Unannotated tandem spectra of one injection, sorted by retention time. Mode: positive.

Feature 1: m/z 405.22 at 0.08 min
(337.14 1.000);(382.18 0.678);(310.12 0.469);(309.11 0.302);(319.11 0.271);(327.14 0.185);(173.55 0.158);(292.09 0.148);(338.14 0.133);(364.15 0.113);(341.14 0.104);(282.10 0.096);(220.09 0.091);(202.06 0.080)

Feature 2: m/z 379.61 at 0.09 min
(250.33 1.000);(232.31 0.887);(251.34 0.168);(233.31 0.123);(204.28 0.059);(105.14 0.057);(71.16 0.056);(173.54 0.045);(379.58 0.035);(277.17 0.028)

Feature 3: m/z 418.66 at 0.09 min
(149.17 1.000);(201.31 0.662);(71.16 0.518);(401.62 0.412);(85.19 0.328);(111.15 0.230);(129.18 0.172);(183.28 0.107);(329.49 0.098);(147.21 0.098);(101.16 0.088);(402.62 0.086);(173.55 0.074);(337.14 0.073)

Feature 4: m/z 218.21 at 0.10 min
(177.15 1.000);(115.09 0.596);(97.06 0.185);(55.99 0.135);(133.11 0.102);(136.08 0.102);(195.18 0.092);(105.09 0.060);(154.09 0.040);(149.12 0.034);(129.08 0.033);(173.54 0.030);(91.04 0.029);(167.15 0.022)

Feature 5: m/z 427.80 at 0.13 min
(129.18 1.000);(111.15 0.856);(85.19 0.833);(147.21 0.747);(71.16 0.691);(101.16 0.626);(269.48 0.517);(173.55 0.213);(287.51 0.124);(173.54 0.117);(331.25 0.059);(291.23 0.058);(133.23 0.058);(214.57 0.057)

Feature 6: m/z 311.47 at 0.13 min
(161.26 1.000);(311.47 0.842);(135.18 0.656);(209.32 0.443);(237.35 0.319);(173.54 0.161);(191.30 0.083);(255.38 0.080);(177.23 0.079);(203.31 0.077);(121.22 0.076);(248.12 0.075);(81.15 0.069);(279.51 0.066)

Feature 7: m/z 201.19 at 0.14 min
(132.11 1.000);(150.13 0.543);(178.16 0.248);(160.13 0.203);(116.09 0.185);(114.08 0.089);(134.12 0.082);(173.17 0.076);(156.13 0.066);(73.01 0.056);(178.13 0.050);(133.09 0.042);(60.10 0.037);(155.14 0.033)

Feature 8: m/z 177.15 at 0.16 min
(149.17 1.000);(115.09 0.860);(55.99 0.573);(154.11 0.154);(177.34 0.154);(177.27 0.152);(177.15 0.126);(126.09 0.119);(136.08 0.114);(121.15 0.105);(73.01 0.100);(107.19 0.088);(91.04 0.086);(173.54 0.084)

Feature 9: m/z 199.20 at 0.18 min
(130.11 1.000);(74.17 0.997);(148.14 0.527);(139.21 0.329);(199.38 0.324);(158.31 0.271);(100.17 0.263);(176.16 0.229);(93.16 0.194);(158.13 0.179);(158.15 0.179);(115.09 0.172);(83.17 0.138);(69.14 0.137)

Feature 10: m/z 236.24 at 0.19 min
(208.22 1.000);(167.15 0.420);(115.09 0.281);(177.15 0.263);(195.18 0.195);(149.12 0.164);(133.11 0.102);(236.24 0.084);(195.28 0.071);(190.19 0.059);(55.99 0.053);(173.54 0.050);(236.40 0.041);(236.36 0.038)

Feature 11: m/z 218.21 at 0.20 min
(115.09 1.000);(177.15 0.936);(195.18 0.660);(55.99 0.207);(133.11 0.169);(136.08 0.116);(167.15 0.114);(105.09 0.112);(154.11 0.087);(208.22 0.083);(129.08 0.070);(91.04 0.068);(218.21 0.067);(138.12 0.062)

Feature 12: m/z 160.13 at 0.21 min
(132.11 1.000);(150.13 0.520);(73.01 0.268);(114.08 0.259);(91.04 0.140);(57.00 0.139);(60.10 0.112);(116.09 0.094);(155.14 0.050);(134.12 0.047);(71.03 0.043);(90.05 0.028);(160.13 0.027);(160.23 0.023)

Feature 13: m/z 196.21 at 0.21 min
(114.08 1.000);(73.01 0.355);(91.04 0.236);(132.11 0.226);(155.14 0.035);(109.07 0.023)

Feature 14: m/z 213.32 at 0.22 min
(132.11 1.000);(95.18 0.619);(134.06 0.475);(152.09 0.423);(137.23 0.403);(156.15 0.386);(119.20 0.364);(81.15 0.348);(174.18 0.331);(155.14 0.270);(109.21 0.267);(173.17 0.252);(165.25 0.231);(150.13 0.228)

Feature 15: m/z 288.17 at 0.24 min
(227.12 1.000);(283.16 0.332);(255.14 0.271);(209.09 0.209);(265.14 0.139);(237.11 0.091);(250.16 0.071);(181.07 0.056);(173.55 0.026);(232.13 0.025);(278.18 0.023);(199.10 0.021)

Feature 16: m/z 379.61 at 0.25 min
(250.33 1.000);(232.31 0.868);(251.34 0.177);(233.31 0.125);(105.14 0.055);(71.16 0.053);(204.28 0.040);(173.54 0.029);(232.29 0.023)

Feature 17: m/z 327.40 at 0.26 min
(263.14 1.000);(264.14 0.608);(207.09 0.551);(327.40 0.469);(235.12 0.336);(208.09 0.294);(245.11 0.253);(225.12 0.209);(99.08 0.190);(236.11 0.181);(281.17 0.146);(189.06 0.127);(233.27 0.105);(282.17 0.088)

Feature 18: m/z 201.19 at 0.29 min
(132.11 1.000);(150.13 0.559);(178.16 0.234);(160.13 0.189);(116.09 0.169);(173.17 0.095);(134.12 0.082);(114.08 0.060);(73.01 0.042);(155.14 0.041);(156.13 0.033);(60.10 0.032);(123.20 0.028);(57.00 0.028)

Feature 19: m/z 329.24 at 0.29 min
(265.14 1.000);(209.09 0.667);(237.11 0.327);(227.12 0.250);(247.11 0.221);(283.16 0.152);(191.06 0.122);(255.14 0.091);(266.14 0.061);(219.08 0.051);(99.08 0.040);(173.03 0.029);(288.17 0.029);(210.09 0.023)

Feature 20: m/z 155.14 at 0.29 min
(114.08 1.000);(73.01 0.955);(91.04 0.807);(132.11 0.644);(109.07 0.165);(155.14 0.076);(114.20 0.073);(150.13 0.059);(155.31 0.029);(73.15 0.022);(81.15 0.021)

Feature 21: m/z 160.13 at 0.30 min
(132.11 1.000);(114.08 0.296);(116.09 0.234);(150.13 0.207);(57.00 0.172);(73.01 0.169);(91.04 0.122);(60.10 0.069);(71.03 0.048);(134.12 0.033);(155.14 0.029);(90.05 0.026);(142.10 0.022);(160.23 0.022)

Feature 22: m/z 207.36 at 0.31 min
(149.12 1.000);(85.04 0.901);(190.19 0.831);(167.15 0.573);(89.15 0.388);(131.10 0.330);(57.13 0.299);(207.34 0.238);(103.07 0.192);(207.31 0.190);(173.54 0.160);(161.29 0.156);(119.20 0.156);(147.23 0.142)

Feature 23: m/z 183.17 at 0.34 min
(114.08 1.000);(132.11 0.516);(73.01 0.205);(160.13 0.183);(57.00 0.138);(142.10 0.125);(119.09 0.121);(91.04 0.118);(155.14 0.073);(142.12 0.038);(123.20 0.036);(59.99 0.024);(95.18 0.022);(119.06 0.021)

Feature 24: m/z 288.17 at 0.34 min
(209.09 1.000);(265.14 0.393);(227.12 0.360);(237.11 0.311);(191.06 0.162);(247.11 0.096);(255.14 0.078);(181.07 0.067);(283.16 0.047);(173.03 0.035);(219.08 0.031);(173.54 0.030);(202.06 0.026)

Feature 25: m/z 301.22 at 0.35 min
(237.11 1.000);(209.09 0.617);(227.12 0.235);(255.14 0.232);(260.15 0.231);(232.13 0.194);(191.06 0.122);(219.08 0.091);(250.16 0.090);(173.54 0.082);(109.21 0.050);(234.15 0.044);(181.07 0.037);(107.19 0.036)

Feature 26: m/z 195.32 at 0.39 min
(114.08 1.000);(73.01 0.342);(132.10 0.263);(91.04 0.232);(195.28 0.123);(138.20 0.095);(89.15 0.079);(113.08 0.069);(72.01 0.053);(155.14 0.037);(131.11 0.033);(109.07 0.028);(135.21 0.021);(195.32 0.021)

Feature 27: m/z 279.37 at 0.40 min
(279.37 1.000);(219.27 0.462);(149.17 0.182);(279.51 0.020);(57.13 0.019);(201.25 0.019);(256.13 0.016);(184.08 0.014);(173.54 0.014);(95.14 0.014);(279.43 0.013);(95.18 0.013);(81.15 0.012);(247.41 0.012)

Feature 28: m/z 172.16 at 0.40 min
(131.10 1.000);(149.12 0.667);(108.06 0.562);(172.34 0.331);(90.03 0.330);(126.09 0.292);(72.00 0.194);(172.32 0.130);(172.25 0.091);(172.28 0.089);(91.04 0.089);(116.22 0.072);(172.30 0.070);(67.12 0.064)

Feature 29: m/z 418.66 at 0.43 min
(201.31 1.000);(149.17 0.968);(401.61 0.651);(71.16 0.568);(129.18 0.430);(85.19 0.392);(111.15 0.325);(147.21 0.278);(183.28 0.227);(329.49 0.217);(173.54 0.187);(402.62 0.172);(337.14 0.159);(101.16 0.133)

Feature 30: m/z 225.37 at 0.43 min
(114.08 1.000);(118.10 0.689);(142.10 0.379);(162.13 0.323);(225.42 0.274);(85.04 0.268);(143.10 0.231);(225.35 0.231);(115.08 0.230);(160.13 0.199);(117.09 0.190);(132.11 0.188);(162.17 0.166);(115.08 0.165)

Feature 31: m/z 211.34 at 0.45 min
(173.17 1.000);(132.11 0.692);(150.13 0.500);(150.09 0.282);(132.06 0.127);(155.14 0.083);(90.99 0.075);(191.18 0.070);(153.24 0.062);(173.15 0.052);(135.21 0.048);(71.03 0.047);(107.19 0.042);(173.13 0.040)

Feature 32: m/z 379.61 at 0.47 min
(250.33 1.000);(232.31 0.749);(251.34 0.162);(233.31 0.152);(71.16 0.073);(105.14 0.043);(173.54 0.038);(204.28 0.031)

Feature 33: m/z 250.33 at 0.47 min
(232.31 1.000);(204.28 0.375);(250.33 0.305);(105.14 0.240);(124.10 0.225);(168.13 0.133);(168.12 0.079);(177.24 0.077);(173.55 0.076);(186.16 0.067);(250.43 0.067);(203.27 0.063);(222.31 0.051);(191.18 0.050)

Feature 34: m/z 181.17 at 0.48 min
(117.09 1.000);(140.13 0.322);(57.99 0.208);(112.08 0.197);(181.30 0.170);(130.11 0.099);(107.19 0.057);(93.16 0.056);(121.22 0.052);(163.27 0.050);(135.25 0.050);(71.01 0.044);(55.00 0.037);(181.27 0.033)

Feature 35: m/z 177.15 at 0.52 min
(149.17 1.000);(115.09 0.531);(55.99 0.291);(177.27 0.182);(121.15 0.131);(177.30 0.111);(177.15 0.104);(133.11 0.093);(91.04 0.084);(177.23 0.081);(105.09 0.079);(131.22 0.071);(173.54 0.070);(136.08 0.065)

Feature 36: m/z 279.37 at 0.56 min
(279.37 1.000);(219.27 0.482);(149.17 0.232);(173.54 0.044);(57.13 0.036);(279.51 0.028);(279.44 0.023);(256.14 0.020);(95.18 0.020);(279.49 0.018);(219.32 0.018);(261.44 0.017);(279.47 0.016);(109.21 0.015)

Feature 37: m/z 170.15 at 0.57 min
(115.09 1.000);(129.08 0.404);(55.99 0.329);(147.11 0.290);(170.26 0.274);(138.12 0.103);(97.06 0.073);(93.15 0.063);(170.23 0.043);(92.14 0.043);(147.13 0.040);(170.15 0.036);(170.29 0.031);(55.11 0.031)

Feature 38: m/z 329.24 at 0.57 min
(265.14 1.000);(209.09 0.598);(237.11 0.312);(247.11 0.238);(227.12 0.230);(283.16 0.153);(191.06 0.103);(255.14 0.085);(99.08 0.053);(219.08 0.053);(266.14 0.050);(288.17 0.029);(173.03 0.026);(210.09 0.024)

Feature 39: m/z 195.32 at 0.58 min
(114.08 1.000);(73.01 0.326);(132.11 0.268);(91.04 0.206);(195.28 0.165);(138.20 0.099);(89.15 0.089);(113.08 0.087);(72.01 0.044);(131.11 0.036);(155.14 0.031);(195.32 0.024);(195.29 0.023);(177.15 0.021)

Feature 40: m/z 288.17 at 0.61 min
(227.12 1.000);(283.16 0.318);(255.14 0.269);(209.09 0.198);(265.14 0.106);(237.11 0.062);(181.07 0.054);(250.16 0.054);(173.54 0.042);(220.09 0.026);(278.18 0.021)

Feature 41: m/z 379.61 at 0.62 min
(250.33 1.000);(232.31 0.826);(251.34 0.163);(233.31 0.134);(71.16 0.087);(173.54 0.052);(105.14 0.046);(204.28 0.040)

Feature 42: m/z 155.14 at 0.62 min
(114.08 1.000);(73.01 0.933);(91.04 0.803);(132.11 0.626);(109.07 0.184);(114.20 0.089);(155.14 0.082);(150.13 0.065);(155.31 0.051);(127.20 0.035);(67.12 0.034);(109.21 0.032);(73.15 0.031);(109.17 0.029)

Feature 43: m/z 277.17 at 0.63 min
(254.13 1.000);(192.07 0.633);(164.05 0.415);(277.17 0.305);(182.08 0.240);(174.04 0.166);(210.10 0.097);(215.11 0.096);(242.12 0.077);(173.55 0.076);(214.10 0.057);(198.09 0.043);(173.54 0.038);(224.09 0.035)

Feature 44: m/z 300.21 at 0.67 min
(192.07 1.000);(254.13 0.990);(174.04 0.733);(237.11 0.698);(236.10 0.631);(277.17 0.505);(164.05 0.493);(209.09 0.488);(255.14 0.285);(146.02 0.188);(227.12 0.182);(173.54 0.157);(232.13 0.122);(215.11 0.111)

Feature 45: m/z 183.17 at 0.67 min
(114.08 1.000);(132.11 0.561);(160.13 0.204);(73.01 0.195);(57.00 0.125);(142.10 0.124);(91.04 0.107);(119.09 0.086);(155.14 0.068);(123.20 0.044);(95.18 0.024);(142.12 0.023);(109.07 0.023)

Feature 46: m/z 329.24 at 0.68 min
(265.14 1.000);(209.09 0.629);(237.11 0.333);(227.12 0.245);(247.11 0.209);(283.16 0.146);(191.06 0.121);(255.14 0.086);(99.08 0.059);(219.08 0.054);(266.14 0.054);(288.17 0.031);(173.03 0.021)

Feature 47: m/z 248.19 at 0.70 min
(225.15 1.000);(197.13 0.137);(248.19 0.107);(243.18 0.042);(173.54 0.025);(215.16 0.024)

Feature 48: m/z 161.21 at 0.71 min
(138.17 1.000);(120.14 0.270);(161.21 0.176);(84.16 0.137);(88.11 0.094);(97.12 0.075);(144.24 0.036);(97.10 0.033);(76.59 0.028);(67.58 0.026);(79.08 0.026)

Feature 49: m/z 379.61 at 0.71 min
(250.33 1.000);(232.31 0.854);(219.20 0.653);(201.17 0.398);(321.26 0.357);(315.27 0.271);(333.29 0.231);(220.20 0.196);(316.27 0.171);(251.34 0.155);(202.17 0.136);(334.30 0.126);(339.28 0.117);(233.31 0.117)

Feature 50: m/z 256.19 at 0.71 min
(195.14 1.000);(251.18 0.557);(223.16 0.273);(177.11 0.125);(233.15 0.108);(193.17 0.103);(85.04 0.096);(133.03 0.090);(256.52 0.078);(233.25 0.078);(210.20 0.077);(218.18 0.070);(159.09 0.063);(177.11 0.053)

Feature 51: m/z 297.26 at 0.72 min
(233.15 1.000);(177.11 0.328);(205.13 0.222);(251.18 0.174);(215.13 0.151);(195.14 0.124);(159.09 0.068);(234.16 0.064);(85.04 0.059);(223.16 0.057);(256.19 0.049);(187.11 0.046);(159.08 0.020)

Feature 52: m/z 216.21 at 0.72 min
(193.17 1.000);(211.20 0.333);(216.21 0.101);(183.17 0.057);(165.15 0.051);(149.14 0.033);(175.14 0.021);(147.18 0.020)

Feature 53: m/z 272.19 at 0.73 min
(193.10 1.000);(85.04 0.670);(175.07 0.557);(249.15 0.419);(221.12 0.284);(91.07 0.276);(211.13 0.237);(231.12 0.182);(209.16 0.160);(103.07 0.145);(173.55 0.122);(231.16 0.116);(249.21 0.104);(203.10 0.094)

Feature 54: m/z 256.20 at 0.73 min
(177.11 1.000);(233.15 0.655);(195.14 0.469);(205.13 0.354);(159.08 0.338);(133.03 0.319);(85.04 0.278);(256.52 0.212);(193.17 0.208);(215.13 0.196);(251.18 0.134);(187.11 0.112);(197.16 0.102);(223.16 0.100)

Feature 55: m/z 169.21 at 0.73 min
(146.17 1.000);(136.18 0.900);(128.15 0.802);(118.15 0.572);(164.20 0.333);(100.12 0.309);(105.11 0.230);(87.08 0.154);(169.21 0.102);(151.18 0.099);(69.05 0.097);(159.22 0.086);(141.19 0.066);(82.10 0.064)

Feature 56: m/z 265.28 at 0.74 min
(219.20 1.000);(191.18 0.199);(201.17 0.192);(242.24 0.075);(220.20 0.057);(173.15 0.037);(163.16 0.034)

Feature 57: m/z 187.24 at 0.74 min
(146.17 1.000);(136.18 0.645);(164.20 0.445);(118.15 0.346);(128.15 0.122);(169.21 0.106);(159.22 0.084);(100.12 0.045);(187.24 0.039);(141.19 0.036);(105.11 0.036);(177.25 0.023);(87.08 0.023)

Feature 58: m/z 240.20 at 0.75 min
(85.04 1.000);(217.17 0.641);(240.37 0.333);(235.19 0.241);(103.07 0.219);(189.14 0.172);(161.12 0.109);(173.54 0.108);(199.14 0.106);(240.41 0.105);(199.15 0.103);(130.11 0.099);(158.13 0.084);(121.10 0.078)

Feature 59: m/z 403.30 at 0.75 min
(91.07 1.000);(291.23 0.579);(221.15 0.224);(337.25 0.190);(177.14 0.165);(289.21 0.141);(269.23 0.122);(292.23 0.116);(364.40 0.110);(223.16 0.093);(173.54 0.067);(287.22 0.067);(377.30 0.064);(355.28 0.044)

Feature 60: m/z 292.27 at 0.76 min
(91.07 1.000);(165.08 0.544);(269.23 0.457);(251.37 0.427);(251.41 0.402);(173.54 0.336);(251.20 0.273);(229.15 0.223);(225.15 0.184);(292.48 0.175);(251.34 0.149);(211.12 0.130);(251.30 0.128);(211.16 0.067)

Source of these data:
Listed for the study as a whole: Synechococcus, environmental samples
MS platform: Orbitrap ID-X
Study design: Interlaboratory comparison of LC-MS analysis of marine dissolved organic matter and algal extracts. Samples include algal extracts (A), a mixture (M), and dilutions/mixtures thereof, with blanks and QC mixes measured in triplicate in positive mode.
Extract: PPL solid-phase extraction
Method: Orbitrap ID-X, positive mode, MS2
Study: DOM Interlab-LCMS 2021 - lab13
Keywords: DOM, Interlab study
Accession: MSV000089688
